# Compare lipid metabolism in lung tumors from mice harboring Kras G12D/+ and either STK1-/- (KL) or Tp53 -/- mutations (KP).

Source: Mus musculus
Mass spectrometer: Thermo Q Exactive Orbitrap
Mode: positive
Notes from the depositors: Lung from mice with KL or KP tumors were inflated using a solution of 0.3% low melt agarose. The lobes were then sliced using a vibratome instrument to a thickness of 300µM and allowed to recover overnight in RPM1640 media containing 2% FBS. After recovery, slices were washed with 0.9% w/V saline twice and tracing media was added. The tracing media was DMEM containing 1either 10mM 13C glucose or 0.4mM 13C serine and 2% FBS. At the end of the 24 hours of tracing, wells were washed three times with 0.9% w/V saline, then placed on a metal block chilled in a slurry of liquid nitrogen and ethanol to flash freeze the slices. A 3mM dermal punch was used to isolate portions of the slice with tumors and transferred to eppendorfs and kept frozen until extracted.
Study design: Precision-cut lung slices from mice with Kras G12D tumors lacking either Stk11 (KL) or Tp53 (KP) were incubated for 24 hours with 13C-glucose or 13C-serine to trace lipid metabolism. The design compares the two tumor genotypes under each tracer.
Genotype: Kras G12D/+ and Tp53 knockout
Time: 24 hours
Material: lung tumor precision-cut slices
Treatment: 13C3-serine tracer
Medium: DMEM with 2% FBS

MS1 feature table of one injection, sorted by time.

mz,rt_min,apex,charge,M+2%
699.605,13.20,1.1e6,-,-
981.848,13.20,7.6e5,-,-
976.833,13.21,2.4e6,1,-
960.734,13.21,1.6e6,1,25
802.572,13.21,1.4e6,1,-
806.607,13.21,1.4e6,-,-
864.706,13.21,1.0e6,-,-
1649.984,13.21,7.0e5,1,52
819.693,13.21,6.6e5,-,-
665.511,13.22,4.9e6,1,-
625.519,13.22,4.5e6,1,-
620.597,13.22,2.0e6,1,35
860.805,13.22,7.1e5,-,-
1510.158,13.22,6.6e5,-,-
672.555,13.22,6.4e5,-,-
1198.838,13.22,5.8e5,1,-
916.834,13.22,5.7e5,-,-
930.830,13.23,5.9e6,-,-
698.254,13.23,3.5e6,1,41
980.844,13.23,1.4e6,-,-
1003.843,13.23,1.3e6,-,-
1001.836,13.23,1.1e6,-,-
789.547,13.23,9.2e5,-,-
681.485,13.23,8.0e5,-,-
931.772,13.23,6.2e5,-,-
1098.772,13.23,5.7e5,1,-
619.549,13.23,5.5e5,-,-
710.571,13.24,4.1e6,1,17
1136.803,13.24,1.9e6,-,-
912.802,13.24,1.6e6,1,-
608.527,13.24,1.1e6,1,-
1028.864,13.24,7.0e5,-,-
1138.809,13.24,6.9e5,-,-
626.572,13.25,1.0e6,1,-
666.545,13.25,9.2e5,1,-
912.834,13.25,6.9e5,1,-
598.540,13.26,2.8e6,1,-
806.648,13.26,2.7e6,1,29
931.833,13.26,2.4e6,1,-
979.844,13.26,2.0e6,-,-
